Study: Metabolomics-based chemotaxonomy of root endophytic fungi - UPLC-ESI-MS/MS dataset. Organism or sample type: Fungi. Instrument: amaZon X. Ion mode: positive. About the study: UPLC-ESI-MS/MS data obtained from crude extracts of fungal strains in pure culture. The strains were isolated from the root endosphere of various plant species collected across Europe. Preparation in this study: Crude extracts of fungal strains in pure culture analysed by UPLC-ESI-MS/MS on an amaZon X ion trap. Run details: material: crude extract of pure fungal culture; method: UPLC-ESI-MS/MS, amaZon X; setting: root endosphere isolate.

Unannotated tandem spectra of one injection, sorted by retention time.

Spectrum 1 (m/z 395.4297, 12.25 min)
mz=182.1471, ab=100
mz=377.2231, ab=94
mz=228.2361, ab=60
mz=311.1735, ab=36
mz=376.2046, ab=35
mz=212.9965, ab=26
mz=225.1597, ab=25
mz=293.1672, ab=24
mz=327.2406, ab=19
mz=269.2068, ab=17

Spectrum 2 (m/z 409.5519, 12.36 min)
mz=269.1683, ab=100
mz=211.1337, ab=76
mz=391.2593, ab=35
mz=270.1720, ab=20
mz=251.1376, ab=14
mz=199.1178, ab=13
mz=267.1957, ab=12
mz=212.1755, ab=12
mz=285.1519, ab=9
mz=213.1227, ab=8

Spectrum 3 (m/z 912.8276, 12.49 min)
mz=841.4034, ab=100
mz=842.3730, ab=51
mz=869.4372, ab=38
mz=894.4471, ab=32
mz=870.4103, ab=23
mz=868.4713, ab=17
mz=895.3795, ab=15
mz=501.1823, ab=12
mz=679.2689, ab=11
mz=483.1951, ab=11

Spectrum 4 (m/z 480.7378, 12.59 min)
mz=461.2444, ab=100
mz=443.2299, ab=58
mz=462.2178, ab=31
mz=433.2202, ab=27
mz=444.2302, ab=24
mz=318.0807, ab=10
mz=463.2300, ab=10
mz=303.0740, ab=9
mz=434.3076, ab=8
mz=319.1044, ab=7

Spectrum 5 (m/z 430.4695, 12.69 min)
mz=412.2366, ab=100
mz=413.2186, ab=35
mz=395.2572, ab=13
mz=377.2831, ab=8
mz=394.2775, ab=8
mz=325.2055, ab=6
mz=411.3264, ab=6
mz=311.2939, ab=5
mz=358.1748, ab=4
mz=339.1846, ab=3

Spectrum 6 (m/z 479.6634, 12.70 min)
mz=461.2453, ab=100
mz=443.2678, ab=36
mz=355.2064, ab=35
mz=462.2162, ab=35
mz=463.2505, ab=26
mz=433.2155, ab=23
mz=434.3558, ab=20
mz=435.3559, ab=15
mz=451.2667, ab=14
mz=444.2497, ab=13

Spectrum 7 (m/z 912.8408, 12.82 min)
mz=841.3919, ab=100
mz=842.3807, ab=49
mz=869.4324, ab=45
mz=894.4085, ab=31
mz=870.4483, ab=21
mz=483.2110, ab=18
mz=895.4587, ab=16
mz=697.2498, ab=13
mz=868.4636, ab=12
mz=484.2271, ab=11

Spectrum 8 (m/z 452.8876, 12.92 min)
mz=312.3820, ab=100
mz=435.3401, ab=27
mz=313.3558, ab=21
mz=309.1508, ab=15
mz=411.2205, ab=13
mz=310.3814, ab=12
mz=325.0923, ab=11
mz=413.1482, ab=11
mz=436.3037, ab=7
mz=239.0612, ab=7

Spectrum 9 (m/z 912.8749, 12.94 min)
mz=841.3847, ab=100
mz=842.3892, ab=52
mz=869.4239, ab=35
mz=894.4404, ab=26
mz=870.3963, ab=18
mz=483.1830, ab=14
mz=868.4451, ab=13
mz=501.2068, ab=12
mz=895.3505, ab=11
mz=823.4329, ab=10

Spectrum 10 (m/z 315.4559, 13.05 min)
mz=173.0999, ab=100
mz=199.0915, ab=95
mz=145.1568, ab=81
mz=185.1469, ab=79
mz=149.1355, ab=58
mz=143.0995, ab=50
mz=157.1063, ab=48
mz=245.1386, ab=40
mz=297.1360, ab=38
mz=191.0720, ab=37

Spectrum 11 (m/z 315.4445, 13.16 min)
mz=188.9846, ab=100
mz=143.0434, ab=95
mz=157.1248, ab=91
mz=199.1156, ab=89
mz=185.1091, ab=80
mz=171.0871, ab=80
mz=227.1061, ab=54
mz=173.0212, ab=49
mz=145.0501, ab=45
mz=311.2744, ab=43

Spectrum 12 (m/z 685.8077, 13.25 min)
mz=667.3644, ab=100
mz=649.3699, ab=51
mz=668.4404, ab=40
mz=650.3677, ab=28
mz=631.3694, ab=19
mz=669.3223, ab=18
mz=325.0983, ab=17
mz=603.3251, ab=15
mz=319.2094, ab=12
mz=632.4290, ab=12

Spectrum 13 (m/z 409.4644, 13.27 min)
mz=391.2984, ab=100
mz=285.1277, ab=46
mz=392.2750, ab=30
mz=267.1404, ab=25
mz=284.1471, ab=23
mz=283.1104, ab=18
mz=265.1700, ab=15
mz=363.1193, ab=14
mz=213.1159, ab=12
mz=339.1824, ab=9

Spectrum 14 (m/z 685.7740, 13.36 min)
mz=667.4352, ab=100
mz=668.3187, ab=48
mz=666.4581, ab=29
mz=523.2880, ab=28
mz=668.6694, ab=27
mz=649.3052, ab=26
mz=669.2846, ab=25
mz=650.3463, ab=19
mz=428.9869, ab=16
mz=657.3965, ab=14

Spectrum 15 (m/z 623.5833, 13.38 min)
mz=511.2173, ab=100
mz=512.1867, ab=30
mz=493.2295, ab=14
mz=494.2089, ab=7
mz=513.2136, ab=3
mz=495.2981, ab=2

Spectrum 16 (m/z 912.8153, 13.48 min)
mz=841.4077, ab=100
mz=842.3896, ab=54
mz=869.4386, ab=34
mz=894.4601, ab=27
mz=870.3729, ab=16
mz=484.2025, ab=14
mz=895.4132, ab=12
mz=483.2042, ab=11
mz=501.1662, ab=11
mz=679.2679, ab=11

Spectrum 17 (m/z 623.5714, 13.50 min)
mz=493.2163, ab=100
mz=511.1856, ab=98
mz=494.2333, ab=28
mz=431.2173, ab=27
mz=512.1552, ab=19
mz=513.1361, ab=11
mz=605.2993, ab=11
mz=495.1800, ab=10
mz=475.2145, ab=10
mz=427.2804, ab=9

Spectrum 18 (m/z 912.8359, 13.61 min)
mz=841.3948, ab=100
mz=869.4313, ab=47
mz=842.3692, ab=43
mz=894.4058, ab=28
mz=870.4341, ab=18
mz=895.3805, ab=14
mz=679.2195, ab=13
mz=697.2899, ab=11
mz=501.1938, ab=10
mz=868.5070, ab=10

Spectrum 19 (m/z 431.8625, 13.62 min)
mz=412.2483, ab=100
mz=413.3201, ab=26
mz=311.2964, ab=19
mz=415.2734, ab=12
mz=414.2140, ab=9
mz=394.2306, ab=9
mz=312.2571, ab=6
mz=316.1461, ab=4
mz=361.0584, ab=4
mz=215.1107, ab=4

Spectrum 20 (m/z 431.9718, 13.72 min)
mz=412.2348, ab=100
mz=413.2408, ab=31
mz=311.3325, ab=23
mz=415.2019, ab=8
mz=394.2299, ab=7
mz=312.3556, ab=6
mz=214.1077, ab=5
mz=414.2529, ab=5
mz=358.2014, ab=3
mz=362.1431, ab=2

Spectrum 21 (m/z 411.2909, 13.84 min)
mz=287.1321, ab=100
mz=285.1709, ab=100
mz=393.3022, ab=47
mz=341.2244, ab=45
mz=269.1443, ab=38
mz=284.2082, ab=27
mz=173.0976, ab=25
mz=323.2114, ab=25
mz=353.3134, ab=23
mz=251.1638, ab=21

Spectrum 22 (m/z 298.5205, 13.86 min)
mz=271.2722, ab=100
mz=261.3030, ab=67
mz=243.0971, ab=65
mz=180.0839, ab=60
mz=227.2094, ab=58
mz=280.1150, ab=51
mz=282.1154, ab=45
mz=173.0980, ab=40
mz=191.0532, ab=32
mz=185.2400, ab=31

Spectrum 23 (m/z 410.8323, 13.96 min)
mz=285.1487, ab=100
mz=339.2022, ab=33
mz=391.2600, ab=31
mz=283.1481, ab=27
mz=284.1653, ab=21
mz=340.2389, ab=16
mz=189.1284, ab=16
mz=286.1595, ab=15
mz=392.2114, ab=15
mz=321.2405, ab=15

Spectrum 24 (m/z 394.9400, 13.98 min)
mz=377.2395, ab=100
mz=269.1102, ab=42
mz=375.3253, ab=32
mz=376.2560, ab=30
mz=311.2054, ab=22
mz=270.1511, ab=18
mz=268.1794, ab=17
mz=211.1863, ab=14
mz=325.2661, ab=14
mz=173.0763, ab=13

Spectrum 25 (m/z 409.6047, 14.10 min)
mz=391.2862, ab=100
mz=285.1354, ab=69
mz=283.1743, ab=36
mz=284.1680, ab=28
mz=339.1201, ab=19
mz=392.3166, ab=17
mz=325.2027, ab=14
mz=363.2682, ab=13
mz=321.1697, ab=10
mz=227.1064, ab=9

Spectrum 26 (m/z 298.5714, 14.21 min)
mz=254.1786, ab=100
mz=279.9910, ab=90
mz=282.3160, ab=74
mz=279.0363, ab=72
mz=263.3323, ab=66
mz=280.2304, ab=59
mz=212.1702, ab=58
mz=183.1350, ab=52
mz=224.9594, ab=48
mz=240.0533, ab=46

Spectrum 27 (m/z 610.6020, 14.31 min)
mz=355.0168, ab=100
mz=356.0017, ab=31
mz=268.9545, ab=11
mz=357.0249, ab=11
mz=285.0150, ab=9
mz=269.9508, ab=4
mz=270.9386, ab=3
mz=371.0254, ab=2
mz=266.9558, ab=1
mz=286.9218, ab=1

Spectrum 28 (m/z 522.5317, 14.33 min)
mz=298.3586, ab=100
mz=299.3205, ab=21
mz=271.3273, ab=15
mz=503.2500, ab=5
mz=505.3068, ab=3
mz=506.5049, ab=2
mz=300.2808, ab=2
mz=502.3523, ab=2
mz=297.3148, ab=2
mz=511.2538, ab=2

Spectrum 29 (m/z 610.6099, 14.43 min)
mz=355.0328, ab=100
mz=356.0257, ab=27
mz=357.0115, ab=11
mz=268.9700, ab=10
mz=284.9749, ab=9
mz=370.9930, ab=2
mz=269.9669, ab=2
mz=270.8915, ab=2
mz=285.9898, ab=2
mz=266.9619, ab=1

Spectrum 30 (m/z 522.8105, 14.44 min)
mz=270.2770, ab=100
mz=298.3328, ab=81
mz=507.2920, ab=27
mz=505.3756, ab=20
mz=409.2576, ab=18
mz=504.2083, ab=15
mz=506.3279, ab=13
mz=294.1158, ab=11
mz=410.2704, ab=10
mz=512.1308, ab=9

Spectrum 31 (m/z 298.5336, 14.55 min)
mz=182.1157, ab=100
mz=262.0219, ab=73
mz=265.2406, ab=68
mz=194.0842, ab=66
mz=263.8671, ab=62
mz=219.2167, ab=61
mz=279.0857, ab=61
mz=227.1153, ab=58
mz=225.0527, ab=56
mz=240.0361, ab=54

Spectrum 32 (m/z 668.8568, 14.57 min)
mz=283.2794, ab=100
mz=311.2568, ab=84
mz=593.3927, ab=47
mz=429.0068, ab=27
mz=325.2663, ab=25
mz=312.2480, ab=22
mz=594.3252, ab=20
mz=651.4717, ab=15
mz=625.2247, ab=13
mz=284.2642, ab=11

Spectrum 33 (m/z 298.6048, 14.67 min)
mz=261.1512, ab=100
mz=247.2092, ab=69
mz=252.7816, ab=66
mz=158.1157, ab=39
mz=280.2048, ab=37
mz=241.1906, ab=37
mz=279.0672, ab=36
mz=132.9798, ab=33
mz=249.2722, ab=32
mz=183.1783, ab=30

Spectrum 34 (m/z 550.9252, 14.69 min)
mz=298.3549, ab=100
mz=535.3688, ab=10
mz=296.3520, ab=4
mz=300.3492, ab=2
mz=534.9410, ab=2
mz=227.2200, ab=2
mz=297.3304, ab=2
mz=408.1493, ab=2
mz=534.3197, ab=2

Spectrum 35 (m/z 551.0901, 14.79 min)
mz=535.3619, ab=100
mz=298.3619, ab=79
mz=534.9061, ab=10
mz=341.2902, ab=7
mz=283.1531, ab=7
mz=531.2961, ab=4
mz=541.8301, ab=3
mz=533.3842, ab=3
mz=326.1780, ab=3
mz=221.0792, ab=2

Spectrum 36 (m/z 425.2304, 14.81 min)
mz=407.2723, ab=100
mz=408.2815, ab=27
mz=239.1502, ab=14
mz=406.2191, ab=12
mz=229.1606, ab=8
mz=405.2244, ab=6
mz=409.0697, ab=5
mz=389.2075, ab=4
mz=189.0634, ab=3
mz=285.2348, ab=3

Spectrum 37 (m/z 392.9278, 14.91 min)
mz=265.1232, ab=100
mz=266.1454, ab=78
mz=267.1528, ab=49
mz=173.0956, ab=45
mz=321.1833, ab=24
mz=307.2027, ab=22
mz=251.0824, ab=20
mz=309.2147, ab=20
mz=225.1358, ab=18
mz=296.2047, ab=14

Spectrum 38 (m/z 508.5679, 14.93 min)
mz=491.3819, ab=100
mz=492.3464, ab=38
mz=493.3779, ab=27
mz=283.1314, ab=9
mz=490.3550, ab=6
mz=490.6871, ab=3
mz=461.3503, ab=2
mz=462.1822, ab=2
mz=489.3971, ab=2
mz=177.1520, ab=2

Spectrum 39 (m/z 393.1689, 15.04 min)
mz=265.1239, ab=100
mz=266.1479, ab=80
mz=267.1147, ab=51
mz=173.1190, ab=51
mz=195.1025, ab=33
mz=251.0474, ab=30
mz=149.0487, ab=29
mz=375.2368, ab=27
mz=321.2150, ab=23
mz=268.1836, ab=22

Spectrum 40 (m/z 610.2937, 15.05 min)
mz=355.0082, ab=100
mz=356.0100, ab=21
mz=284.9878, ab=12
mz=268.9282, ab=10
mz=356.9820, ab=10
mz=591.2990, ab=5
mz=590.4656, ab=5
mz=269.9623, ab=5
mz=591.6097, ab=5
mz=593.2819, ab=4

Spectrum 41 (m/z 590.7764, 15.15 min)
mz=323.3235, ab=100
mz=573.2615, ab=84
mz=324.3034, ab=25
mz=572.3642, ab=11
mz=573.9873, ab=10
mz=574.2612, ab=9
mz=255.2863, ab=8
mz=575.0573, ab=7
mz=283.3023, ab=5
mz=527.4404, ab=5

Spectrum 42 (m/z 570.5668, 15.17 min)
mz=371.2143, ab=100
mz=553.3257, ab=71
mz=554.3224, ab=19
mz=372.2125, ab=13
mz=552.4445, ab=10
mz=561.2054, ab=8
mz=313.1681, ab=8
mz=315.2280, ab=5
mz=283.2033, ab=5
mz=281.2653, ab=4

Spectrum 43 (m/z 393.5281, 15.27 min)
mz=173.1075, ab=100
mz=213.0915, ab=27
mz=171.0753, ab=19
mz=174.1050, ab=15
mz=377.3065, ab=10
mz=195.0332, ab=9
mz=199.0824, ab=8
mz=267.0928, ab=8
mz=197.1124, ab=8
mz=249.1268, ab=7

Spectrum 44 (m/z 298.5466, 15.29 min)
mz=221.0529, ab=100
mz=244.1783, ab=83
mz=279.2299, ab=78
mz=101.1369, ab=74
mz=179.9279, ab=60
mz=237.0841, ab=57
mz=267.0218, ab=47
mz=238.0219, ab=45
mz=268.3032, ab=43
mz=282.3034, ab=42

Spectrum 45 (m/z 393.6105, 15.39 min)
mz=268.1540, ab=100
mz=269.1384, ab=41
mz=267.1796, ab=26
mz=335.2646, ab=17
mz=375.3312, ab=9
mz=270.1943, ab=7
mz=199.1088, ab=7
mz=251.1614, ab=7
mz=211.1387, ab=6
mz=227.1105, ab=6

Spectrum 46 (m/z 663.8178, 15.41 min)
mz=607.2953, ab=100
mz=551.3130, ab=65
mz=552.2688, ab=32
mz=608.2835, ab=23
mz=495.2537, ab=21
mz=496.2379, ab=14
mz=497.2674, ab=5
mz=553.3047, ab=5
mz=607.8838, ab=4
mz=609.3524, ab=3

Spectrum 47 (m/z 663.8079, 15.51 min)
mz=607.3364, ab=100
mz=551.3048, ab=75
mz=552.2731, ab=32
mz=608.3173, ab=28
mz=495.2801, ab=25
mz=496.2590, ab=15
mz=553.3169, ab=5
mz=497.2519, ab=4
mz=609.2618, ab=3
mz=551.7986, ab=2

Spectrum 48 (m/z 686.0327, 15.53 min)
mz=429.0684, ab=100
mz=430.0679, ab=86
mz=428.8156, ab=84
mz=431.0187, ab=66
mz=672.1518, ab=61
mz=674.6328, ab=58
mz=521.8031, ab=51
mz=423.9286, ab=50
mz=361.9706, ab=39
mz=562.3968, ab=37

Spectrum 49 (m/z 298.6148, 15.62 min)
mz=268.2178, ab=100
mz=279.0810, ab=92
mz=263.1339, ab=57
mz=282.2732, ab=53
mz=253.1816, ab=44
mz=133.0499, ab=36
mz=162.9906, ab=33
mz=199.0387, ab=30
mz=239.0528, ab=21
mz=203.0526, ab=20

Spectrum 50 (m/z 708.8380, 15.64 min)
mz=663.4105, ab=100
mz=664.3583, ab=37
mz=607.3495, ab=33
mz=608.3003, ab=19
mz=663.9641, ab=5
mz=552.2720, ab=5
mz=609.3573, ab=4
mz=551.2751, ab=3
mz=665.3478, ab=2
mz=691.3121, ab=1

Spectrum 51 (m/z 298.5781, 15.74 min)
mz=279.0140, ab=100
mz=280.1366, ab=67
mz=238.2405, ab=53
mz=271.1782, ab=40
mz=221.1781, ab=36
mz=227.0846, ab=34
mz=165.1781, ab=32
mz=263.0846, ab=29
mz=252.8399, ab=26
mz=279.2471, ab=25

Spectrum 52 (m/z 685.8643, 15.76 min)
mz=429.0546, ab=100
mz=430.0175, ab=33
mz=668.3255, ab=32
mz=667.3881, ab=24
mz=355.0281, ab=23
mz=669.3658, ab=23
mz=431.0844, ab=17
mz=383.1345, ab=16
mz=309.3066, ab=15
mz=515.3036, ab=13

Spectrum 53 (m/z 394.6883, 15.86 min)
mz=377.2508, ab=100
mz=268.1423, ab=97
mz=269.1379, ab=63
mz=173.1278, ab=40
mz=241.1210, ab=31
mz=337.2473, ab=29
mz=199.1072, ab=26
mz=251.1340, ab=26
mz=267.1418, ab=24
mz=311.2574, ab=23

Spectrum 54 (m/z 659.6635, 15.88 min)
mz=321.2167, ab=100
mz=377.2138, ab=48
mz=641.3389, ab=28
mz=459.1984, ab=27
mz=281.2986, ab=24
mz=322.1919, ab=16
mz=640.2965, ab=14
mz=378.3152, ab=12
mz=642.4095, ab=12
mz=283.2249, ab=11

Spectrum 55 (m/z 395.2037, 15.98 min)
mz=377.2807, ab=100
mz=269.1915, ab=47
mz=268.1534, ab=29
mz=378.3084, ab=17
mz=311.1967, ab=10
mz=267.1486, ab=8
mz=227.0891, ab=7
mz=251.1665, ab=7
mz=271.1587, ab=7
mz=270.2241, ab=6

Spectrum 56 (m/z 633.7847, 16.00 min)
mz=321.2066, ab=100
mz=377.2737, ab=80
mz=283.2791, ab=40
mz=323.2918, ab=37
mz=617.3935, ab=25
mz=614.3685, ab=22
mz=322.2396, ab=20
mz=378.2805, ab=13
mz=615.2415, ab=11
mz=616.2789, ab=10

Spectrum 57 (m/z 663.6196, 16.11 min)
mz=607.3138, ab=100
mz=551.2681, ab=96
mz=552.2688, ab=34
mz=495.2517, ab=32
mz=608.3230, ab=29
mz=496.2234, ab=20
mz=297.2972, ab=7
mz=553.2881, ab=3
mz=233.1967, ab=3
mz=552.7950, ab=3

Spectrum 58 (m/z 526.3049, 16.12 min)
mz=327.1665, ab=100
mz=509.3070, ab=95
mz=510.3166, ab=27
mz=507.3503, ab=16
mz=328.1654, ab=11
mz=177.0690, ab=5
mz=508.2405, ab=5
mz=297.3214, ab=4
mz=314.9783, ab=4
mz=506.9530, ab=4

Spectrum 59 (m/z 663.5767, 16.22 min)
mz=607.3666, ab=100
mz=551.2916, ab=98
mz=552.2733, ab=34
mz=495.2690, ab=30
mz=608.3099, ab=30
mz=496.2511, ab=19
mz=650.7257, ab=7
mz=650.9835, ab=7
mz=543.3795, ab=5
mz=650.4601, ab=4

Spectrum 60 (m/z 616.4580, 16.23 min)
mz=281.2567, ab=100
mz=597.3462, ab=52
mz=415.1910, ab=48
mz=309.2693, ab=25
mz=598.2906, ab=22
mz=282.2881, ab=16
mz=599.3360, ab=15
mz=283.2986, ab=13
mz=310.2909, ab=9
mz=416.0980, ab=9

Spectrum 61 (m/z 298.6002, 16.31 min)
mz=282.2820, ab=100
mz=240.1995, ab=97
mz=251.1126, ab=91
mz=279.0133, ab=91
mz=225.1277, ab=76
mz=281.3387, ab=55
mz=281.0219, ab=51
mz=199.0290, ab=48
mz=279.1804, ab=44
mz=261.1472, ab=43

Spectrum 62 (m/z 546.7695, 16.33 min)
mz=529.2974, ab=100
mz=255.2135, ab=67
mz=530.2890, ab=25
mz=528.4448, ab=16
mz=256.1983, ab=16
mz=283.3409, ab=14
mz=531.3222, ab=8
mz=227.2394, ab=8
mz=241.2734, ab=7
mz=297.2637, ab=7

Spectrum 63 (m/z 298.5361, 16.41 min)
mz=262.8661, ab=100
mz=225.1699, ab=86
mz=280.0665, ab=83
mz=238.9282, ab=64
mz=175.1745, ab=49
mz=237.1584, ab=48
mz=281.0643, ab=38
mz=212.1850, ab=38
mz=161.1469, ab=36
mz=219.1778, ab=32

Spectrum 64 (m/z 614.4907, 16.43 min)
mz=415.2148, ab=100
mz=309.3098, ab=67
mz=597.3299, ab=67
mz=281.1867, ab=23
mz=577.4052, ab=20
mz=598.2852, ab=18
mz=357.0017, ab=18
mz=596.4226, ab=17
mz=578.4479, ab=14
mz=356.0562, ab=13

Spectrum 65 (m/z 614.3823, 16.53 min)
mz=415.2082, ab=100
mz=597.3212, ab=71
mz=309.2805, ab=52
mz=577.3943, ab=35
mz=358.0237, ab=25
mz=596.8163, ab=14
mz=356.9994, ab=14
mz=598.2184, ab=13
mz=281.2371, ab=13
mz=356.0366, ab=13

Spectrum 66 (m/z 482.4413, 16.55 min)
mz=465.3305, ab=100
mz=283.1349, ab=71
mz=466.2892, ab=28
mz=464.9024, ab=13
mz=284.1677, ab=7
mz=464.4118, ab=6
mz=463.3766, ab=4
mz=177.1259, ab=4
mz=239.0868, ab=3
mz=467.1894, ab=3

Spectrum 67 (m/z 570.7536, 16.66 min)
mz=281.2255, ab=100
mz=371.1933, ab=85
mz=553.3459, ab=66
mz=555.3053, ab=40
mz=301.1898, ab=29
mz=554.3540, ab=28
mz=372.1888, ab=19
mz=551.4382, ab=8
mz=300.8987, ab=7
mz=219.2191, ab=6

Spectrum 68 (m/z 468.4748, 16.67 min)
mz=451.2745, ab=100
mz=283.1637, ab=48
mz=450.3488, ab=28
mz=452.2930, ab=25
mz=284.0817, ab=7
mz=449.3336, ab=5
mz=423.2477, ab=3
mz=422.2519, ab=3
mz=369.3792, ab=2
mz=133.1034, ab=2

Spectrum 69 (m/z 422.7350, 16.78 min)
mz=336.2958, ab=100
mz=337.2499, ab=29
mz=405.2668, ab=21
mz=134.1224, ab=15
mz=239.0955, ab=12
mz=350.2901, ab=10
mz=148.0895, ab=10
mz=407.2986, ab=9
mz=322.2249, ab=8
mz=351.2129, ab=7

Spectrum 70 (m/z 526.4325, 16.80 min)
mz=509.2906, ab=100
mz=327.1871, ab=88
mz=510.3340, ab=24
mz=328.1305, ab=11
mz=508.3976, ab=7
mz=309.1064, ab=6
mz=509.9543, ab=5
mz=315.1033, ab=4
mz=283.2263, ab=4
mz=511.2683, ab=4

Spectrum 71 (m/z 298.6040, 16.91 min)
mz=279.0462, ab=100
mz=281.0474, ab=82
mz=189.1157, ab=63
mz=262.7144, ab=52
mz=225.0742, ab=48
mz=143.0220, ab=44
mz=225.2756, ab=42
mz=251.9929, ab=40
mz=191.0104, ab=37
mz=150.1778, ab=37

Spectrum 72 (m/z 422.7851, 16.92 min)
mz=336.2688, ab=100
mz=405.3140, ab=32
mz=337.2693, ab=31
mz=239.1250, ab=16
mz=148.1610, ab=15
mz=134.1515, ab=9
mz=323.2521, ab=9
mz=351.2254, ab=8
mz=350.3058, ab=7
mz=407.2802, ab=7

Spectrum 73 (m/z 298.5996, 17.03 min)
mz=252.1471, ab=100
mz=263.8519, ab=64
mz=226.9596, ab=62
mz=186.2090, ab=46
mz=281.0245, ab=44
mz=268.3356, ab=42
mz=133.0523, ab=34
mz=201.0831, ab=17
mz=225.1782, ab=17
mz=245.3014, ab=17

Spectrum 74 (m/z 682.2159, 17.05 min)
mz=233.1173, ab=100
mz=523.2664, ab=41
mz=663.3210, ab=41
mz=618.2457, ab=39
mz=541.0684, ab=36
mz=561.2003, ab=35
mz=669.3342, ab=35
mz=657.3889, ab=34
mz=453.2051, ab=33
mz=670.3605, ab=30

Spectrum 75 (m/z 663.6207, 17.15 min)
mz=607.2994, ab=100
mz=551.2826, ab=88
mz=552.2546, ab=36
mz=495.2371, ab=28
mz=608.3003, ab=28
mz=496.2480, ab=18
mz=543.3745, ab=5
mz=553.2754, ab=5
mz=336.1714, ab=3
mz=549.2306, ab=3

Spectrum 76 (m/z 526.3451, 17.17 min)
mz=509.3017, ab=100
mz=327.1607, ab=69
mz=510.3147, ab=19
mz=507.3503, ab=10
mz=328.2175, ab=8
mz=283.2230, ab=5
mz=177.1259, ab=5
mz=508.3958, ab=5
mz=510.0150, ab=4
mz=271.2261, ab=3

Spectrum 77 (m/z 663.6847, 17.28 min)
mz=607.3124, ab=100
mz=551.2719, ab=79
mz=552.2549, ab=36
mz=495.2681, ab=33
mz=608.3263, ab=32
mz=496.2452, ab=18
mz=553.2122, ab=6
mz=543.4407, ab=3
mz=609.3551, ab=3
mz=583.3877, ab=3

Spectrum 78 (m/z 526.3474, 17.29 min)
mz=327.1294, ab=100
mz=509.3200, ab=99
mz=510.3176, ab=23
mz=507.3679, ab=15
mz=508.5471, ab=10
mz=328.1078, ab=9
mz=270.2388, ab=8
mz=177.1143, ab=7
mz=283.1310, ab=6
mz=315.2509, ab=6

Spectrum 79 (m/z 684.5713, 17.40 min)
mz=429.0186, ab=100
mz=429.9885, ab=29
mz=355.0261, ab=25
mz=430.9922, ab=12
mz=268.9774, ab=8
mz=356.0321, ab=6
mz=359.9978, ab=5
mz=360.9037, ab=3
mz=325.9533, ab=3
mz=358.9898, ab=3

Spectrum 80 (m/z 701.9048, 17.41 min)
mz=682.6573, ab=100
mz=683.4463, ab=79
mz=233.1552, ab=76
mz=674.4508, ab=64
mz=445.1062, ab=64
mz=457.3346, ab=59
mz=465.1436, ab=51
mz=683.7171, ab=49
mz=503.2380, ab=49
mz=291.1240, ab=45

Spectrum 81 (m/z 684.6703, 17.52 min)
mz=429.0455, ab=100
mz=430.0319, ab=32
mz=355.0579, ab=19
mz=431.0274, ab=12
mz=324.9369, ab=4
mz=268.9648, ab=4
mz=359.9374, ab=4
mz=358.9584, ab=3
mz=284.9830, ab=3
mz=356.0296, ab=3

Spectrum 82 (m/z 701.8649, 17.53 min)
mz=682.6054, ab=100
mz=683.5444, ab=61
mz=233.2186, ab=39
mz=503.2077, ab=38
mz=588.3938, ab=36
mz=309.2328, ab=31
mz=367.2320, ab=31
mz=689.8693, ab=30
mz=684.5360, ab=27
mz=679.4035, ab=25

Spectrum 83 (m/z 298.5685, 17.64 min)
mz=281.0587, ab=100
mz=252.7740, ab=89
mz=250.7671, ab=81
mz=254.2125, ab=68
mz=254.8005, ab=60
mz=263.0420, ab=59
mz=279.0756, ab=38
mz=253.0980, ab=35
mz=189.0219, ab=34
mz=261.0528, ab=32

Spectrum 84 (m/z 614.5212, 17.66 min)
mz=415.2064, ab=100
mz=597.3270, ab=78
mz=416.2593, ab=18
mz=598.3036, ab=14
mz=309.2773, ab=13
mz=596.2909, ab=11
mz=596.6584, ab=11
mz=356.1166, ab=11
mz=227.1375, ab=10
mz=358.0063, ab=10

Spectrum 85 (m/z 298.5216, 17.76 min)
mz=253.0695, ab=100
mz=250.7579, ab=57
mz=133.0909, ab=55
mz=177.0536, ab=55
mz=284.8343, ab=43
mz=281.3473, ab=32
mz=262.9740, ab=31
mz=239.1603, ab=28
mz=271.3345, ab=26
mz=281.0597, ab=23

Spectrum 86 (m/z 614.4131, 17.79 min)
mz=597.3463, ab=100
mz=415.1958, ab=94
mz=357.0399, ab=29
mz=596.4094, ab=28
mz=416.2749, ab=18
mz=358.0492, ab=16
mz=598.2980, ab=12
mz=355.9608, ab=12
mz=595.3085, ab=12
mz=309.2084, ab=10

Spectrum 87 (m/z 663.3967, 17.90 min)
mz=607.3129, ab=100
mz=551.3055, ab=94
mz=552.3036, ab=39
mz=608.3411, ab=30
mz=495.2530, ab=28
mz=543.3922, ab=17
mz=496.2715, ab=17
mz=644.2737, ab=8
mz=661.3544, ab=8
mz=646.5115, ab=8

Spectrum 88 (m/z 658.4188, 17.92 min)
mz=640.2974, ab=100
mz=641.3038, ab=56
mz=459.2664, ab=39
mz=642.4199, ab=16
mz=639.9304, ab=16
mz=639.3646, ab=15
mz=309.2256, ab=12
mz=227.1776, ab=10
mz=271.1545, ab=9
mz=315.2249, ab=8

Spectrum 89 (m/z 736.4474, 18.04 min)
mz=480.2414, ab=100
mz=478.2249, ab=27
mz=718.5428, ab=27
mz=481.2741, ab=26
mz=254.0791, ab=14
mz=717.4152, ab=14
mz=554.4608, ab=11
mz=719.4928, ab=11
mz=689.4655, ab=11
mz=556.5557, ab=10

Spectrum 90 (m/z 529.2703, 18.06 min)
mz=483.1194, ab=100
mz=458.1403, ab=77
mz=484.1277, ab=29
mz=340.9945, ab=26
mz=459.1173, ab=18
mz=439.1953, ab=13
mz=511.2909, ab=12
mz=481.1678, ab=12
mz=510.3774, ab=12
mz=482.2208, ab=11

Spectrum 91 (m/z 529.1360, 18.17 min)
mz=483.1236, ab=100
mz=458.1154, ab=85
mz=484.0911, ab=25
mz=481.1428, ab=25
mz=341.0674, ab=24
mz=459.1247, ab=22
mz=412.0952, ab=21
mz=439.2018, ab=20
mz=482.0477, ab=12
mz=455.1128, ab=11

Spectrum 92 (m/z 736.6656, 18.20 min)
mz=480.2356, ab=100
mz=481.2731, ab=56
mz=689.3804, ab=45
mz=718.5122, ab=41
mz=688.6317, ab=32
mz=693.0487, ab=29
mz=717.4206, ab=24
mz=691.4288, ab=20
mz=636.5896, ab=20
mz=676.4691, ab=20

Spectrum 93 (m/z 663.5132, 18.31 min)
mz=543.3768, ab=100
mz=607.2685, ab=60
mz=551.2869, ab=44
mz=544.3060, ab=25
mz=495.3316, ab=22
mz=608.2638, ab=19
mz=552.3147, ab=18
mz=496.2087, ab=7
mz=617.5574, ab=7
mz=549.2798, ab=6

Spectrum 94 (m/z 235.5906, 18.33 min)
mz=217.1148, ab=100
mz=189.1796, ab=42
mz=199.1311, ab=30
mz=163.0759, ab=30
mz=216.0135, ab=28
mz=175.9991, ab=25
mz=175.0914, ab=23
mz=161.0528, ab=23
mz=147.0704, ab=21
mz=191.1134, ab=15

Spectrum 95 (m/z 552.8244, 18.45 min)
mz=361.8939, ab=100
mz=492.3028, ab=39
mz=523.1681, ab=25
mz=471.7079, ab=24
mz=491.0617, ab=22
mz=362.9276, ab=21
mz=523.5387, ab=20
mz=493.0507, ab=20
mz=491.3610, ab=20
mz=491.9250, ab=18

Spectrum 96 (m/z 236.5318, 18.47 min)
mz=217.1307, ab=100
mz=189.1814, ab=35
mz=175.1456, ab=30
mz=199.0950, ab=26
mz=161.1649, ab=21
mz=163.1347, ab=14
mz=207.2643, ab=14
mz=218.1105, ab=14
mz=147.1480, ab=13
mz=118.0146, ab=13

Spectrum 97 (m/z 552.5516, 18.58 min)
mz=361.8627, ab=100
mz=523.6638, ab=24
mz=492.6969, ab=23
mz=522.7175, ab=21
mz=492.3197, ab=21
mz=359.8626, ab=21
mz=491.2469, ab=20
mz=493.9842, ab=18
mz=490.8770, ab=13
mz=493.5973, ab=13

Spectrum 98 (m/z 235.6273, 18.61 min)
mz=217.1197, ab=100
mz=189.1572, ab=31
mz=161.1063, ab=24
mz=199.1765, ab=21
mz=175.1556, ab=20
mz=207.1616, ab=13
mz=147.0652, ab=13
mz=133.1064, ab=12
mz=216.1076, ab=11
mz=176.1653, ab=10

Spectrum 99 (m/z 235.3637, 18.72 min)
mz=175.1008, ab=100
mz=215.1108, ab=92
mz=217.1270, ab=91
mz=173.0782, ab=76
mz=189.1714, ab=58
mz=161.0590, ab=35
mz=147.0962, ab=35
mz=199.1624, ab=32
mz=187.1174, ab=28
mz=157.1044, ab=19

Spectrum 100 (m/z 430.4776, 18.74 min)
mz=412.2537, ab=100
mz=413.2800, ab=28
mz=415.1756, ab=11
mz=394.2584, ab=8
mz=410.6910, ab=5
mz=310.1478, ab=5
mz=415.7187, ab=5
mz=395.2741, ab=4
mz=411.2938, ab=4
mz=414.1050, ab=4

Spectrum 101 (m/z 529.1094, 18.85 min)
mz=458.1395, ab=100
mz=483.1309, ab=66
mz=484.1666, ab=48
mz=341.0518, ab=26
mz=502.7349, ab=24
mz=459.1223, ab=22
mz=513.7386, ab=22
mz=512.7642, ab=19
mz=511.7136, ab=16
mz=505.5518, ab=14

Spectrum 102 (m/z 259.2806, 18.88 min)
mz=235.8122, ab=100
mz=174.0219, ab=54
mz=241.1958, ab=27
mz=239.0599, ab=22
mz=239.8550, ab=22
mz=241.8716, ab=22
mz=236.7691, ab=20
mz=230.9709, ab=17
mz=257.1601, ab=15
mz=215.2336, ab=14

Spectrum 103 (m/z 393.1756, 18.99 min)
mz=268.1657, ab=100
mz=376.2251, ab=80
mz=269.1699, ab=44
mz=377.2964, ab=41
mz=148.9917, ab=36
mz=267.1580, ab=34
mz=335.1756, ab=26
mz=334.0511, ab=25
mz=375.3159, ab=24
mz=370.8386, ab=23

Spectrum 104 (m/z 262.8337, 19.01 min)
mz=245.0652, ab=100
mz=203.8631, ab=93
mz=199.1771, ab=70
mz=244.1280, ab=67
mz=161.1276, ab=63
mz=175.9114, ab=61
mz=157.0756, ab=56
mz=207.1824, ab=50
mz=187.9143, ab=46
mz=160.1475, ab=45

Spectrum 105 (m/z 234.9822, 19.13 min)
mz=175.0844, ab=100
mz=217.1005, ab=44
mz=215.1365, ab=33
mz=173.0822, ab=26
mz=187.1862, ab=17
mz=189.1359, ab=16
mz=157.1700, ab=16
mz=191.0929, ab=15
mz=176.1258, ab=13
mz=131.0804, ab=12

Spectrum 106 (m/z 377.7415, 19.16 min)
mz=251.1514, ab=100
mz=253.1050, ab=96
mz=171.1241, ab=95
mz=330.0337, ab=85
mz=267.0679, ab=60
mz=159.1008, ab=59
mz=252.1644, ab=58
mz=157.1420, ab=51
mz=213.1467, ab=45
mz=197.0490, ab=45

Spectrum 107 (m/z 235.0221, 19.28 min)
mz=175.0979, ab=100
mz=173.0957, ab=93
mz=217.0957, ab=79
mz=189.1743, ab=54
mz=215.0836, ab=50
mz=199.1063, ab=24
mz=159.0344, ab=18
mz=207.0739, ab=18
mz=191.0807, ab=18
mz=216.1389, ab=15

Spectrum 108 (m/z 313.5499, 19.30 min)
mz=257.2210, ab=100
mz=239.2556, ab=76
mz=136.9859, ab=74
mz=111.1460, ab=60
mz=238.2714, ab=44
mz=295.6807, ab=39
mz=300.0219, ab=34
mz=299.3657, ab=33
mz=240.2406, ab=32
mz=173.1627, ab=26

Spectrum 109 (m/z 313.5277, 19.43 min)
mz=257.1298, ab=100
mz=239.1174, ab=81
mz=243.9593, ab=67
mz=157.0217, ab=65
mz=109.0148, ab=46
mz=151.1781, ab=46
mz=234.8968, ab=44
mz=123.1093, ab=41
mz=296.2619, ab=35
mz=285.2126, ab=34

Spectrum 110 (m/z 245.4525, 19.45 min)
mz=227.0975, ab=100
mz=199.0637, ab=56
mz=217.0733, ab=49
mz=185.1258, ab=48
mz=203.1356, ab=33
mz=173.0059, ab=32
mz=201.0356, ab=31
mz=176.9964, ab=18
mz=120.0744, ab=17
mz=216.0398, ab=17
